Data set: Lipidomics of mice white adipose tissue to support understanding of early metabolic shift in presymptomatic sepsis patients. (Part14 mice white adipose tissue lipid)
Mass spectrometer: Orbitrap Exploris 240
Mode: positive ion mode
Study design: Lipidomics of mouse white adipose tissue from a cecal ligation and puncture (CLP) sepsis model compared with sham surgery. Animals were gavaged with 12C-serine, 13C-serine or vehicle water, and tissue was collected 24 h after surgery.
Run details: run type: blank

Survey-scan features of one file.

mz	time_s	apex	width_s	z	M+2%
202.180	35	1.2e6	3	1	-
288.922	35	6.3e5	6	-	-
226.951	35	6.3e5	3	-	-
432.280	35	4.7e5	3	1	-
388.254	35	4.6e5	3	1	-
476.307	35	3.9e5	3	-	-
344.228	35	3.1e5	4	1	-
430.914	35	3.1e5	2	-	-
520.333	35	2.9e5	3	-	-
327.201	35	2.7e5	3	-	-
245.100	35	2.4e5	3	-	-
217.105	35	1.5e6	3	1	-
215.070	35	7.2e5	2	-	-
239.149	35	5.5e5	3	1	-
261.131	35	4.8e5	3	-	-
283.175	35	4.6e5	4	1	-
333.215	36	2.6e5	3	1	-
347.231	36	2.4e5	3	-	-
215.125	37	6.1e5	3	-	-
218.211	38	9.4e6	3	1	-
298.217	38	2.7e6	4	1	-
273.167	38	9.2e5	3	1	-
251.185	38	5.8e5	4	1	-
234.206	38	1.3e7	3	1	1
219.174	38	4.3e6	5	1	1
309.227	38	8.0e5	3	1	-
331.209	38	2.7e5	3	-	-
367.269	39	3.7e5	4	-	-
226.180	39	2.7e5	4	-	-
382.280	39	2.5e5	3	-	-
216.196	40	1.1e6	3	1	-
292.264	40	9.4e5	4	1	-
232.191	40	4.0e5	4	1	-
442.338	40	3.9e5	3	1	-
440.322	40	2.7e5	4	-	-
246.243	41	6.1e6	3	1	-
202.217	42	2.5e6	3	1	-
228.196	42	2.7e5	4	1	-
262.238	42	8.5e6	3	1	1
267.195	43	3.7e5	5	1	-
244.227	44	7.8e5	3	1	-
488.301	44	7.0e5	5	1	-
460.269	44	6.1e5	7	-	-
226.217	44	3.8e5	3	-	-
415.212	45	7.7e5	7	1	6
202.180	45	4.0e5	3	1	-
274.274	47	2.2e7	4	1	2
318.300	47	5.0e5	4	1	-
334.295	48	3.8e5	3	1	-
355.070	48	2.8e5	5	1	16
230.248	49	8.0e6	3	1	1
295.227	49	3.7e5	7	1	-
290.269	50	2.1e7	4	1	2
253.180	51	5.1e5	3	1	-
244.263	51	3.0e5	9	1	-
288.290	52	8.4e5	5	1	16
288.253	52	4.6e5	8	1	29
272.258	54	1.9e6	4	1	2
254.248	54	4.1e5	3	1	-
230.211	54	3.1e5	4	1	-
304.285	56	9.1e5	5	1	-
302.305	58	1.4e6	3	1	-
214.918	58	2.4e5	751	-	-
258.279	61	4.8e5	4	1	-
318.300	63	8.9e5	4	1	-
297.082	64	1.6e6	4	-	-
223.064	64	1.3e6	5	-	-
299.062	64	7.6e5	4	1	12
389.112	64	7.6e5	4	1	18
434.170	64	5.9e5	3	1	21
411.094	64	4.1e5	4	1	19
298.082	64	3.3e5	5	-	-
281.051	64	2.5e5	5	1	15
427.068	65	3.0e5	4	1	28
258.243	69	9.5e5	3	1	-
402.358	84	4.0e5	4	1	-
529.399	85	1.1e7	4	1	5
371.101	85	2.1e6	5	1	16
508.188	85	1.3e6	4	1	28
528.392	85	7.6e5	4	-	-
299.062	85	7.0e5	5	1	14
522.204	85	2.7e5	5	1	26
463.131	85	3.3e6	4	1	25
297.082	85	1.7e6	4	-	-
223.064	85	1.4e6	5	-	-
445.120	85	1.4e6	4	1	25
480.157	85	5.3e5	4	1	32
485.113	85	4.5e5	4	1	19
298.082	85	4.1e5	4	-	-
501.086	85	4.1e5	4	1	36
355.070	85	3.0e5	5	1	17
636.424	87	3.4e5	7	1	-
487.353	89	6.0e5	4	1	5
724.410	93	2.8e5	4	1	-
654.332	94	1.6e7	4	1	8
710.395	94	8.1e6	4	1	11
682.363	94	4.7e6	5	1	9
637.305	94	4.6e6	4	1	9
696.380	94	1.8e6	4	1	9
659.287	94	5.0e5	4	1	-
680.348	94	4.5e5	5	1	-
738.426	94	3.0e5	4	1	-
675.261	94	2.7e5	5	1	-
430.389	119	2.5e5	5	1	-
371.101	120	4.7e6	5	1	19
554.176	120	4.4e6	5	1	33
355.070	120	3.8e5	5	1	18
520.139	120	2.4e5	5	-	-
537.149	121	1.1e6	5	1	32
582.207	121	8.3e5	5	1	33
519.139	121	4.1e5	5	-	-
270.316	125	7.5e5	4	1	-
628.195	175	7.2e6	5	1	40
223.064	175	8.0e5	7	-	-
656.226	175	4.8e5	5	1	50
611.167	175	3.3e5	5	-	-
612.167	175	2.4e5	5	-	-
445.120	194	8.2e5	5	1	23
522.204	194	5.7e5	4	1	26
521.118	203	1.2e6	4	1	34
299.062	203	5.5e5	6	-	-
538.145	207	1.7e6	8	1	33
368.425	214	3.7e5	93	1	-
538.145	214	1.2e6	4	1	34
521.118	214	1.1e6	4	1	32
702.214	225	9.9e6	4	1	51
730.245	226	7.0e5	4	1	44
338.342	236	4.4e5	4	1	-
566.176	248	2.6e5	9	1	-
596.223	249	8.4e5	5	1	39
595.137	261	6.0e5	6	1	36
299.062	261	3.3e5	9	1	14
640.195	261	2.9e5	6	1	45
615.162	262	5.6e5	9	1	-
612.163	263	3.4e6	9	1	42
566.176	266	2.6e5	4	1	39
822.481	270	3.0e5	5	1	19
801.552	271	3.5e5	5	1	16
805.266	285	3.0e5	5	1	40
776.232	286	6.8e6	5	1	59
804.265	286	3.5e5	5	-	-
610.403	298	2.5e5	4	1	-
640.195	325	9.4e5	6	1	41
670.242	326	7.0e5	6	1	46
640.195	342	3.0e5	5	1	40
686.182	344	2.3e6	11	1	-
689.181	344	5.0e5	11	1	19
688.181	346	1.2e6	11	-	-
850.251	369	3.9e6	7	1	67
759.588	394	9.5e5	7	1	13
570.547	394	4.3e5	7	1	9
742.561	394	2.7e5	7	1	-
738.647	419	3.5e6	8	1	11
744.261	430	5.1e5	8	1	52
714.214	431	6.6e5	7	1	46
536.165	434	1.7e6	7	1	35
760.200	453	7.4e5	15	1	60
924.270	483	2.3e6	9	1	80
227.450	484	3.0e5	3	-	-
753.613	488	2.9e7	9	1	11
775.596	489	7.2e5	9	1	10
752.607	490	1.8e6	10	-	-
711.566	525	2.6e5	9	1	-
473.399	551	4.5e5	8	1	-
490.426	552	8.2e5	9	1	7
546.488	553	8.1e5	9	1	8
518.457	553	5.2e5	7	1	8
532.473	553	2.5e5	9	1	-
818.279	571	3.6e5	11	1	54
610.184	573	1.5e6	9	1	40
834.219	606	2.6e5	22	-	-
709.515	628	5.6e5	51	-	-
998.289	630	1.5e6	11	1	84
708.512	631	1.1e6	58	-	-
664.457	631	6.3e5	63	-	-
737.546	631	3.0e6	65	-	-
722.528	631	6.1e5	67	-	-
685.436	631	3.0e5	63	1	-
663.454	633	1.3e6	63	-	-
680.480	633	8.9e5	65	-	-
723.532	633	3.6e5	49	1	-
764.574	633	2.8e5	58	-	-
736.543	634	5.5e6	66	-	-
738.550	634	8.0e5	58	-	-
681.484	635	4.2e5	64	-	-
379.014	730	2.4e5	3	-	-
684.203	735	6.2e5	13	-	-
685.204	737	3.9e5	13	-	-
686.204	737	2.8e5	13	1	21
753.056	789	2.8e5	6	-	-
760.554	790	3.6e5	5	-	-
908.238	790	3.1e5	7	1	80
1082.302	790	3.1e5	11	-	-
820.934	790	2.4e5	7	-	-
526.431	791	4.4e5	18	-	-
716.524	791	4.0e5	6	-	-
468.390	791	3.3e5	31	-	-
770.816	791	2.8e5	8	-	-
1068.042	791	2.6e5	6	-	-
1072.308	791	4.4e6	5	1	97
770.567	791	6.3e5	16	1	-
727.540	791	3.7e5	9	-	-
1128.371	791	3.5e5	4	1	108
738.044	791	3.2e5	11	-	-
789.578	791	2.9e5	11	-	-
772.234	791	2.7e5	7	-	-
802.086	791	2.5e5	4	-	-
424.363	791	2.4e5	13	-	-
800.207	791	2.4e5	5	-	-
774.569	792	7.4e5	10	-	-
798.087	792	5.4e5	9	-	-
760.058	792	4.7e5	8	-	-
752.559	792	4.7e5	14	-	-
741.548	792	3.4e5	10	-	-
818.598	792	3.2e5	9	-	-
512.416	792	2.9e5	24	-	-
864.635	792	2.8e5	7	-	-
556.442	792	2.8e5	13	-	-
1082.803	792	2.7e5	7	-	-
1101.338	792	2.4e5	3	-	-
857.839	792	2.4e5	7	-	-
824.603	792	2.4e5	5	-	-
810.597	793	6.1e5	11	2	-
805.465	793	5.0e5	7	-	-
767.065	793	4.6e5	13	-	-
724.535	793	4.6e5	19	-	-
847.619	793	4.0e5	9	-	-
1097.064	793	3.6e5	3	-	-
782.077	793	3.5e5	13	-	-
749.550	793	3.4e5	8	-	-
779.697	793	2.9e5	3	-	-
876.639	793	2.8e5	10	-	-
806.090	793	2.6e5	5	-	-
1007.728	793	2.4e5	7	-	-
687.508	793	2.4e5	7	-	-
804.087	793	2.4e5	8	-	-
794.247	793	2.4e5	5	-	-
805.593	793	5.8e5	12	-	-
745.549	793	4.9e5	12	-	-
788.832	793	4.7e5	6	-	-
836.618	793	4.7e5	11	-	-
807.593	793	4.3e5	10	-	-
881.057	793	4.1e5	7	-	-
1096.811	793	4.0e5	7	-	-
780.073	793	3.8e5	6	-	-
772.692	793	3.7e5	5	-	-
779.826	793	3.5e5	8	-	-
762.563	793	3.4e5	7	-	-
758.057	793	3.2e5	9	-	-
720.537	793	3.2e5	7	3	-
805.342	793	2.9e5	8	-	-
838.615	793	2.8e5	7	-	-
748.927	793	2.7e5	6	-	-
740.880	793	2.7e5	7	-	-
743.047	793	2.7e5	7	-	-
955.704	793	2.7e5	8	-	-
734.544	793	2.6e5	7	-	-
787.330	793	2.5e5	3	-	-
750.803	793	2.4e5	3	-	-
799.714	794	8.2e5	9	-	-
807.217	794	6.5e5	5	-	-
825.606	794	5.5e5	9	-	-
786.955	794	5.4e5	7	-	-
787.079	794	4.9e5	7	-	-
861.632	794	4.8e5	11	-	-
794.334	794	4.5e5	7	-	-
482.405	794	4.4e5	33	-	-
784.577	794	3.7e5	13	-	-
1111.072	794	3.4e5	3	2	-
614.484	794	3.1e5	11	-	-
892.868	794	3.0e5	4	-	-
774.446	794	2.9e5	7	-	-
842.117	794	2.7e5	4	2	-
881.259	794	2.5e5	5	-	-
781.576	795	6.6e5	11	-	-
812.472	795	6.0e5	9	-	-
805.217	795	5.4e5	7	-	-
747.552	795	5.3e5	6	-	-
796.210	795	5.3e5	9	-	-
797.964	795	4.9e5	5	-	-
816.099	795	4.4e5	11	-	-
753.558	795	4.4e5	13	-	-
788.956	795	4.3e5	6	-	-
794.084	795	4.3e5	13	2	-
799.838	795	4.2e5	8	-	-
570.458	795	4.1e5	19	-	-
764.894	795	3.8e5	5	-	-
807.346	795	3.8e5	7	-	-
438.379	795	3.7e5	20	-	-
755.223	795	3.4e5	8	-	-
904.474	795	3.4e5	5	-	-
776.195	795	3.3e5	7	-	-
896.657	795	3.2e5	8	-	-
798.922	795	3.1e5	7	-	-
835.115	795	3.0e5	7	-	-
972.721	795	3.0e5	5	-	-
833.108	795	2.8e5	7	-	-
984.726	795	2.7e5	5	-	-
892.462	795	2.7e5	5	-	-
710.520	795	2.5e5	11	-	-
892.659	795	6.3e5	14	-	-
812.597	795	6.2e5	10	-	-
834.482	795	6.0e5	2	-	-
828.609	795	5.2e5	9	2	-
821.727	795	5.2e5	9	-	-
819.852	795	5.2e5	9	-	-
832.487	795	5.0e5	11	-	-
814.349	795	5.0e5	9	-	-
794.209	795	4.8e5	6	-	-
1125.832	795	4.7e5	9	-	-
867.636	795	4.6e5	8	-	-
768.568	795	4.6e5	10	2	-
790.704	795	4.5e5	12	-	-
809.094	795	4.4e5	10	-	-
783.453	795	4.3e5	8	-	-
826.984	795	4.2e5	10	-	-
845.243	795	4.1e5	7	-	-
808.846	795	4.1e5	9	-	-
821.476	795	4.1e5	3	-	-
763.066	795	3.8e5	9	2	-
840.119	795	3.4e5	10	-	-
770.695	795	3.0e5	9	-	-
840.241	795	2.7e5	3	-	-
894.997	795	2.6e5	9	-	-
533.280	795	2.5e5	10	-	-
942.690	795	2.4e5	5	-	-
818.352	795	2.4e5	6	-	-
841.618	796	7.5e5	8	-	-
761.562	796	6.5e5	10	-	-
756.561	796	6.4e5	7	-	-
808.969	796	6.4e5	6	-	-
796.087	796	6.2e5	10	2	-
750.558	796	6.1e5	24	-	-
834.235	796	5.8e5	7	2	-
789.079	796	5.7e5	9	-	-
814.224	796	5.3e5	9	-	-
821.353	796	5.2e5	5	-	-
803.342	796	5.2e5	6	-	-
847.122	796	5.2e5	5	-	-
756.444	796	5.1e5	7	-	-
783.327	796	5.0e5	7	-	-
819.978	796	4.8e5	5	-	-
825.355	796	4.8e5	6	-	-
841.743	796	4.5e5	4	-	-
827.357	796	4.3e5	3	-	-
745.216	796	4.3e5	5	-	-
778.076	796	3.9e5	6	2	-
789.206	796	3.9e5	7	-	-
765.063	796	3.7e5	14	-	-
719.535	796	3.7e5	8	-	-
696.650	796	3.4e5	12	-	-
904.273	796	3.3e5	10	-	-
845.619	796	3.1e5	12	-	-
748.662	796	3.0e5	3	-	-
766.408	796	3.0e5	7	-	-
871.638	796	2.9e5	9	-	-
755.934	796	2.9e5	6	-	-
1053.280	796	2.9e5	17	-	-
777.074	796	2.9e5	9	-	-
837.286	796	2.9e5	14	-	-
831.108	796	2.9e5	5	-	-
745.052	796	2.6e5	12	-	-
728.535	796	2.5e5	10	-	-
743.547	797	6.7e5	10	-	-
766.236	797	6.7e5	7	-	-
783.576	797	5.7e5	13	-	-
779.454	797	5.5e5	5	-	-
828.859	797	5.2e5	7	-	-
808.720	797	5.1e5	8	2	-
836.115	797	5.1e5	9	-	-
797.588	797	5.0e5	10	-	-
777.827	797	5.0e5	8	-	-
841.494	797	5.0e5	6	-	-
785.203	797	4.9e5	9	-	-
785.078	797	4.7e5	12	-	-
861.757	797	4.5e5	3	-	-
797.837	797	4.5e5	8	-	-
810.721	797	4.5e5	9	-	-
810.473	797	4.5e5	7	-	-
1126.084	797	4.4e5	5	-	-
810.845	797	4.3e5	9	-	-
852.626	797	4.2e5	10	-	-
836.239	797	4.2e5	9	-	-
915.678	797	4.1e5	9	-	-
754.891	797	4.0e5	10	-	-
848.871	797	4.0e5	7	-	-
766.454	797	3.8e5	6	-	-
803.216	797	3.8e5	7	-	-
732.543	797	3.7e5	9	-	-
794.458	797	3.7e5	14	-	-
854.127	797	3.6e5	6	2	-
843.370	797	3.5e5	7	-	-
795.962	797	3.4e5	9	-	-
1009.749	797	3.4e5	15	-	-
916.087	797	3.4e5	3	-	-
452.395	797	3.3e5	19	-	-
886.651	797	3.2e5	6	-	-
784.244	797	3.1e5	10	-	-
1126.336	797	2.8e5	3	-	-
903.234	797	2.7e5	5	-	-
